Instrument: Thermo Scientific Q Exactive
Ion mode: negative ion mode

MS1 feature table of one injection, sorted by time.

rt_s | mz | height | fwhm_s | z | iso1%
190 | 189.004 | 2.4e5 | 16 | - | -
190 | 293.028 | 1.7e5 | 9 | - | -
191 | 182.046 | 1.3e5 | 29 | - | -
192 | 99.006 | 1.8e5 | 42 | - | -
194 | 138.019 | 5.2e5 | 63 | - | -
194 | 866.588 | 4.7e5 | 36 | - | -
194 | 892.606 | 2.6e5 | 31 | - | -
194 | 843.555 | 2.0e5 | 29 | - | -
197 | 817.578 | 5.2e5 | 35 | - | -
197 | 108.996 | 3.6e5 | 38 | - | -
197 | 241.073 | 2.6e5 | 7 | - | -
197 | 452.277 | 1.5e5 | 7 | 1 | 33
197 | 794.528 | 1.2e5 | 21 | - | -
197 | 120.020 | 1.1e5 | 44 | - | -
197 | 842.586 | 3.5e5 | 35 | - | -
197 | 406.423 | 2.5e5 | 2 | - | -
197 | 149.001 | 1.3e5 | 15 | - | -
197 | 406.429 | 2.9e5 | 8 | 1 | 27
197 | 169.017 | 1.4e5 | 36 | - | -
197 | 177.040 | 1.1e5 | 13 | - | -
198 | 602.345 | 3.8e5 | 6 | 1 | 33
198 | 366.161 | 2.7e5 | 9 | - | -
198 | 558.333 | 2.4e5 | 6 | - | -
198 | 378.132 | 2.3e5 | 8 | - | -
198 | 584.356 | 1.1e5 | 6 | - | -
199 | 582.377 | 6.7e5 | 7 | 1 | 32
199 | 554.346 | 4.9e5 | 7 | 1 | 32
199 | 405.910 | 2.8e5 | 4 | 1 | 31
199 | 867.593 | 2.3e5 | 35 | - | -
199 | 578.302 | 1.4e5 | 5 | - | -
199 | 530.301 | 1.4e5 | 7 | 1 | 34
199 | 843.591 | 1.1e5 | 35 | - | -
199 | 121.014 | 1.1e5 | 43 | - | -
199 | 578.346 | 1.6e5 | 7 | - | -
200 | 405.899 | 2.0e5 | 2 | - | -
200 | 210.931 | 1.4e5 | 8 | - | -
204 | 870.578 | 1.2e5 | 18 | 1 | 67
204 | 160.842 | 2.0e5 | 8 | - | -
204 | 866.552 | 1.5e5 | 22 | - | -
205 | 868.563 | 1.2e5 | 32 | - | -
206 | 842.551 | 3.4e5 | 27 | - | -
208 | 121.040 | 1.3e5 | 17 | - | -
209 | 868.606 | 8.8e5 | 33 | 1 | 53
209 | 818.585 | 1.3e5 | 37 | - | -
209 | 844.561 | 3.1e5 | 33 | - | -
210 | 178.051 | 1.1e5 | 6 | - | -
211 | 845.565 | 1.4e5 | 32 | - | -
211 | 480.309 | 1.7e5 | 7 | 1 | 30
211 | 406.424 | 1.5e5 | 3 | - | -
212 | 112.985 | 1.4e5 | 82 | - | -
212 | 106.041 | 2.4e5 | 1 | - | -
212 | 156.991 | 1.5e5 | 46 | - | -
212 | 844.605 | 1.8e5 | 30 | - | -
213 | 241.073 | 3.4e5 | 6 | - | -
214 | 406.429 | 2.3e5 | 6 | 1 | 27
214 | 210.931 | 2.8e5 | 8 | - | -
214 | 119.947 | 2.3e5 | 12 | - | -
214 | 378.131 | 2.1e5 | 7 | 1 | 24
214 | 405.900 | 1.9e5 | 6 | - | -
215 | 92.928 | 7.8e5 | 17 | - | -
215 | 252.978 | 2.0e5 | 9 | - | -
215 | 312.908 | 1.9e5 | 12 | 1 | 27
215 | 96.922 | 1.1e5 | 12 | - | -
215 | 76.970 | 4.1e5 | 50 | - | -
215 | 94.925 | 5.3e5 | 16 | - | -
215 | 250.981 | 5.0e5 | 9 | - | -
215 | 146.966 | 1.5e5 | 15 | - | -
216 | 208.934 | 7.1e5 | 8 | - | -
216 | 196.994 | 1.7e5 | 41 | - | -
216 | 293.028 | 1.3e5 | 23 | - | -
216 | 172.958 | 2.4e5 | 44 | - | -
217 | 330.919 | 1.7e5 | 20 | - | -
217 | 95.980 | 1.7e5 | 48 | - | -
217 | 405.911 | 1.5e5 | 3 | 1 | 26
217 | 154.947 | 1.4e5 | 46 | - | -
218 | 254.882 | 1.3e5 | 11 | - | -
218 | 252.884 | 1.3e5 | 10 | - | -
219 | 138.875 | 1.5e5 | 29 | - | -
219 | 96.009 | 1.4e5 | 65 | - | -
220 | 292.622 | 1.4e5 | 13 | 2 | 32
222 | 153.981 | 1.5e5 | 53 | - | -
223 | 119.976 | 1.7e5 | 50 | - | -
223 | 136.877 | 1.4e5 | 34 | - | -
223 | 157.997 | 1.3e5 | 4 | 1 | 11
225 | 286.622 | 1.2e5 | 13 | 2 | 29
226 | 279.614 | 5.1e5 | 18 | - | -
227 | 280.116 | 1.6e5 | 19 | - | -
228 | 158.124 | 1.5e5 | 4 | - | -
228 | 255.985 | 1.1e5 | 12 | - | -
228 | 135.971 | 3.0e5 | 66 | - | -
228 | 122.976 | 1.2e5 | 45 | - | -
230 | 188.035 | 6.0e5 | 25 | - | -
230 | 157.997 | 1.8e5 | 3 | 1 | 12
230 | 182.825 | 1.5e5 | 26 | - | -
230 | 186.103 | 5.8e5 | 137 | - | -
230 | 142.917 | 1.8e5 | 28 | - | -
230 | 140.919 | 1.7e5 | 29 | - | -
232 | 158.126 | 1.7e5 | 6 | - | -
232 | 157.999 | 1.6e5 | 4 | - | -
234 | 130.066 | 3.5e5 | 32 | - | -
234 | 281.248 | 8.2e5 | 16 | 1 | 19
235 | 145.048 | 2.7e5 | 33 | - | -
236 | 280.622 | 2.0e5 | 14 | 2 | 42
236 | 769.502 | 1.8e5 | 13 | 1 | 59
237 | 269.248 | 1.5e5 | 13 | 1 | 18
238 | 248.080 | 1.3e5 | 8 | 2 | 29
239 | 135.045 | 5.1e5 | 44 | - | -
240 | 83.025 | 4.2e5 | 43 | - | -
240 | 159.056 | 2.4e5 | 10 | - | -
240 | 253.217 | 1.4e5 | 9 | 1 | 18
240 | 221.104 | 1.4e5 | 45 | - | -
242 | 241.217 | 1.6e5 | 14 | 1 | 17
244 | 227.201 | 5.0e5 | 12 | 1 | 16
244 | 447.134 | 2.8e5 | 9 | 1 | 20
245 | 158.126 | 1.1e5 | 5 | - | -
246 | 221.082 | 1.2e5 | 10 | - | -
247 | 208.986 | 2.3e5 | 27 | - | -
247 | 270.928 | 3.4e5 | 22 | 1 | 9
247 | 295.609 | 2.8e5 | 18 | - | -
247 | 329.152 | 7.6e5 | 10 | - | -
247 | 268.930 | 3.5e5 | 22 | - | -
247 | 331.149 | 2.6e5 | 9 | 1 | 19
247 | 221.154 | 2.1e5 | 10 | 1 | 19
247 | 158.126 | 1.2e5 | 2 | - | -
247 | 157.998 | 1.2e5 | 4 | - | -
248 | 236.105 | 3.0e5 | 10 | 1 | 14
248 | 330.156 | 1.4e5 | 10 | - | -
249 | 379.015 | 1.6e5 | 13 | - | -
249 | 160.040 | 1.6e5 | 39 | - | -
250 | 127.003 | 1.4e5 | 20 | - | -
250 | 199.170 | 6.5e5 | 13 | 1 | 14
250 | 297.243 | 1.1e5 | 15 | - | -
251 | 161.009 | 8.0e5 | 24 | - | -
251 | 160.033 | 1.4e5 | 19 | - | -
251 | 531.299 | 1.2e5 | 13 | - | -
251 | 164.035 | 1.1e5 | 27 | - | -
252 | 83.014 | 1.2e5 | 21 | - | -
252 | 242.122 | 1.2e5 | 8 | 1 | 23
253 | 185.154 | 1.3e5 | 19 | - | -
253 | 190.014 | 2.1e5 | 15 | 1 | 12
253 | 223.997 | 6.2e5 | 12 | - | -
253 | 264.008 | 2.7e5 | 22 | 1 | 12
253 | 244.137 | 1.5e5 | 7 | 1 | 19
253 | 127.999 | 1.1e5 | 12 | - | -
254 | 106.041 | 1.3e5 | 13 | - | -
254 | 235.181 | 1.4e5 | 8 | 1 | 19
254 | 171.139 | 5.2e5 | 23 | 1 | 11
254 | 225.994 | 2.0e5 | 12 | - | -
255 | 287.612 | 1.3e5 | 14 | 2 | 31
256 | 172.040 | 5.0e5 | 11 | - | -
256 | 155.108 | 1.3e5 | 8 | - | -
257 | 179.035 | 3.6e5 | 8 | 1 | 14
257 | 417.231 | 2.4e5 | 7 | 1 | 21
257 | 107.050 | 1.5e5 | 10 | - | -
257 | 400.122 | 1.3e5 | 5 | 1 | 30
257 | 145.040 | 1.6e5 | 17 | - | -
257 | 200.050 | 1.6e5 | 9 | - | -
258 | 116.004 | 1.8e5 | 20 | - | -
258 | 177.040 | 3.7e5 | 12 | 1 | 7
258 | 271.228 | 1.2e5 | 6 | - | -
258 | 167.035 | 1.2e5 | 9 | - | -
258 | 315.196 | 1.1e5 | 8 | - | -
258 | 148.040 | 5.2e5 | 21 | - | -
258 | 333.091 | 4.0e5 | 6 | 1 | 18
258 | 192.049 | 2.4e5 | 7 | 1 | 12
258 | 531.272 | 2.1e5 | 5 | 1 | 29
258 | 149.060 | 2.0e5 | 7 | - | -
258 | 163.076 | 1.2e5 | 8 | - | -
258 | 118.001 | 1.1e5 | 18 | - | -
259 | 202.090 | 3.1e5 | 8 | - | -
259 | 429.337 | 1.5e5 | 4 | 1 | 31
259 | 554.316 | 1.5e5 | 5 | - | -
259 | 128.999 | 1.3e5 | 23 | - | -
259 | 498.289 | 1.2e5 | 6 | 1 | 32
259 | 529.256 | 1.1e5 | 5 | 1 | 31
259 | 369.068 | 1.1e5 | 6 | - | -
259 | 213.149 | 1.1e5 | 8 | - | -
259 | 507.272 | 5.6e5 | 6 | 1 | 31
259 | 509.288 | 2.7e5 | 5 | 1 | 46
259 | 381.192 | 2.3e5 | 6 | 1 | 26
259 | 233.002 | 1.8e5 | 10 | - | -
259 | 246.992 | 1.3e5 | 10 | - | -
259 | 345.087 | 1.6e5 | 16 | - | -
260 | 265.075 | 8.1e5 | 7 | 1 | 10
260 | 267.090 | 5.4e5 | 7 | 1 | 8
260 | 764.522 | 8.2e5 | 4 | 1 | 40
260 | 766.538 | 6.3e5 | 4 | 1 | 48
260 | 129.092 | 5.0e5 | 8 | 1 | 9
260 | 513.271 | 4.3e5 | 8 | - | -
260 | 334.252 | 3.7e5 | 4 | 1 | 21
260 | 358.296 | 2.5e5 | 4 | 1 | 25
260 | 790.538 | 2.4e5 | 4 | 1 | 54
260 | 788.523 | 1.9e5 | 4 | 1 | 56
260 | 255.052 | 1.9e5 | 5 | - | -
260 | 786.507 | 1.2e5 | 4 | 1 | 64
260 | 136.040 | 1.1e5 | 7 | - | -
261 | 71.013 | 4.6e5 | 26 | - | -
261 | 142.973 | 1.3e5 | 3 | - | -
261 | 140.976 | 1.2e5 | 4 | - | -
261 | 72.943 | 4.4e5 | 6 | - | -
